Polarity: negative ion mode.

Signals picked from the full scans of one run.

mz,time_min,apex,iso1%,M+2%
118.997,12.61,7.1e0,-,-
867.450,12.61,4.1e0,-,-
127.932,12.61,4.1e0,-,-
199.802,12.62,1.6e1,-,-
405.275,12.63,2.1e1,-,-
172.830,12.64,1.7e1,-,-
160.844,12.65,1.8e1,-,-
155.864,12.65,5.9e0,-,-
162.981,12.66,1.1e1,-,-
206.970,12.66,9.8e0,-,-
118.930,12.67,1.5e1,-,-
127.872,12.68,1.4e1,-,-
125.876,12.68,1.4e1,-,-
309.177,12.70,2.2e1,-,-
102.949,12.70,1.9e1,-,-
118.993,12.70,8.1e0,-,-
207.838,12.71,7.9e0,-,-
199.857,12.73,2.1e1,-,-
170.833,12.73,1.7e1,-,-
162.839,12.73,1.5e1,-,-
163.864,12.73,1.2e1,-,-
187.979,12.73,4.1e0,-,-
118.926,12.74,8.2e0,-,-
173.889,12.74,6.3e0,-,-
195.811,12.75,1.6e1,-,-
206.834,12.75,9.1e0,-,-
250.148,12.75,5.1e0,-,-
486.290,12.76,2.1e1,-,-
136.893,12.76,1.8e1,-,-
125.871,12.76,1.3e1,-,-
183.020,12.76,7.0e0,-,-
353.210,12.76,5.1e0,-,-
172.836,12.77,2.4e1,-,-
112.984,12.77,1.1e1,-,-
161.865,12.79,8.9e0,-,-
170.836,12.79,2.3e1,-,-
405.261,12.79,1.5e1,-,-
164.838,12.79,6.0e0,-,-
205.846,12.79,4.3e0,-,-
270.866,12.80,6.3e0,-,-
